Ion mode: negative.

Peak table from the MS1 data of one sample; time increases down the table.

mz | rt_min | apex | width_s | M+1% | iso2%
405.266 | 11.04 | 1.1e1 | 5 | - | -
197.859 | 11.04 | 7.8e0 | 5 | - | -
162.983 | 11.05 | 1.7e1 | 5 | - | -
101.937 | 11.05 | 1.0e1 | 5 | - | -
126.880 | 11.05 | 5.7e0 | 4 | - | -
180.861 | 11.06 | 5.1e0 | 3 | - | -
160.847 | 11.07 | 2.2e1 | 6 | - | -
197.814 | 11.07 | 2.1e1 | 3 | - | -
118.934 | 11.07 | 1.3e1 | 3 | - | -
182.854 | 11.07 | 5.1e0 | 5 | - | -
172.869 | 11.08 | 1.5e1 | 6 | - | -
173.872 | 11.08 | 1.3e1 | 9 | - | -
128.928 | 11.08 | 5.1e0 | 9 | - | -
174.871 | 11.09 | 1.6e1 | 4 | - | -
135.902 | 11.09 | 1.4e1 | 7 | - | -
514.303 | 11.09 | 7.1e0 | 4 | - | -
124.895 | 11.09 | 3.0e0 | 3 | - | -
141.867 | 11.09 | 1.1e1 | 4 | - | -
141.929 | 11.09 | 6.1e0 | 4 | - | -
265.149 | 11.10 | 2.3e1 | 7 | - | -
162.935 | 11.10 | 4.1e0 | 3 | - | -
195.814 | 11.12 | 1.4e1 | 6 | - | -
114.933 | 11.13 | 1.3e1 | 4 | - | -
560.314 | 11.13 | 8.1e0 | 4 | - | -
114.936 | 11.15 | 1.7e1 | 5 | - | -
137.009 | 11.15 | 3.4e1 | 35 | - | -
102.948 | 11.15 | 2.8e1 | 6 | - | -
170.868 | 11.15 | 8.8e0 | 5 | - | -
145.934 | 11.16 | 9.1e0 | 2 | - | -
339.208 | 11.16 | 8.1e0 | 3 | - | -
205.844 | 11.16 | 8.1e0 | 6 | - | -
157.861 | 11.17 | 7.1e0 | 5 | - | -
112.984 | 11.18 | 7.3e0 | 6 | - | -
125.875 | 11.19 | 3.0e1 | 15 | - | -
160.844 | 11.20 | 2.5e1 | 6 | - | -
162.979 | 11.20 | 1.9e1 | 5 | - | -
559.314 | 11.20 | 2.8e1 | 13 | - | -
159.877 | 11.20 | 8.6e0 | 4 | - | -
216.856 | 11.21 | 1.1e1 | 5 | - | -
172.829 | 11.22 | 1.4e1 | 6 | - | -
190.927 | 11.22 | 8.1e0 | 5 | - | -
125.928 | 11.23 | 1.6e1 | 8 | - | -
137.006 | 11.24 | 2.4e1 | 3 | - | -
146.938 | 11.24 | 1.5e1 | 4 | - | -
134.987 | 11.25 | 1.0e1 | 5 | - | -
173.880 | 11.27 | 1.1e1 | 3 | - | -
178.982 | 11.27 | 1.0e1 | 3 | - | -
114.937 | 11.29 | 1.6e1 | 9 | - | -
141.869 | 11.29 | 9.1e0 | 4 | - | -
297.152 | 11.30 | 2.4e1 | 7 | - | -
146.943 | 11.30 | 1.5e1 | 3 | - | -
103.922 | 11.30 | 1.3e1 | 9 | - | -
157.866 | 11.30 | 8.1e0 | 7 | - | -
151.880 | 11.30 | 5.1e0 | 3 | - | -
164.846 | 11.31 | 1.1e1 | 3 | - | -
272.789 | 11.31 | 6.1e0 | 4 | - | -
298.165 | 11.31 | 7.0e0 | 6 | - | -
162.840 | 11.32 | 2.2e1 | 6 | - | -
197.808 | 11.32 | 2.1e1 | 6 | - | -
160.842 | 11.32 | 1.7e1 | 8 | - | -
118.995 | 11.32 | 1.0e1 | 5 | - | -
100.932 | 11.33 | 3.7e1 | 40 | - | -
141.867 | 11.33 | 9.1e0 | 7 | - | -
122.889 | 11.33 | 6.1e0 | 4 | - | -
117.929 | 11.34 | 3.5e1 | 18 | - | -
168.846 | 11.35 | 1.2e1 | 4 | - | -
125.927 | 11.37 | 2.4e1 | 7 | - | -
126.932 | 11.37 | 5.1e0 | 6 | - | -
197.855 | 11.37 | 7.1e0 | 4 | - | -
125.873 | 11.38 | 3.2e1 | 5 | - | -
216.857 | 11.38 | 1.5e1 | 5 | - | -
123.899 | 11.38 | 8.1e0 | 4 | - | -
485.297 | 11.39 | 1.4e1 | 4 | - | -
309.163 | 11.39 | 5.1e0 | 4 | - | -
225.793 | 11.39 | 5.1e0 | 5 | - | -
127.931 | 11.39 | 3.0e0 | 7 | - | -
405.273 | 11.40 | 1.4e1 | 4 | - | -
112.988 | 11.40 | 9.0e0 | 5 | - | -
199.849 | 11.41 | 1.9e1 | 8 | - | -
127.869 | 11.41 | 1.6e1 | 4 | - | -
207.838 | 11.41 | 1.0e1 | 3 | - | -
103.925 | 11.41 | 9.4e0 | 4 | - | -
270.870 | 11.41 | 3.0e0 | 4 | - | -
136.898 | 11.42 | 1.5e1 | 3 | - | -
208.832 | 11.42 | 8.1e0 | 4 | - | -
162.836 | 11.42 | 2.3e1 | 4 | - | -
179.840 | 11.42 | 6.8e0 | 4 | - | -
206.970 | 11.43 | 1.6e1 | 2 | - | -
195.819 | 11.43 | 9.5e0 | 4 | - | -
122.896 | 11.43 | 5.1e0 | 4 | - | -
162.842 | 11.45 | 1.7e1 | 3 | - | -
101.939 | 11.45 | 8.0e0 | 7 | - | -
137.011 | 11.46 | 3.1e1 | 17 | - | -
134.893 | 11.47 | 2.8e1 | 11 | - | -
653.372 | 11.48 | 2.9e1 | 11 | - | -
118.926 | 11.48 | 1.3e1 | 5 | - | -
146.934 | 11.48 | 1.1e1 | 5 | - | -
197.811 | 11.48 | 2.3e1 | 2 | - | -
114.932 | 11.48 | 1.6e1 | 6 | - | -
169.879 | 11.48 | 9.1e0 | 4 | - | -
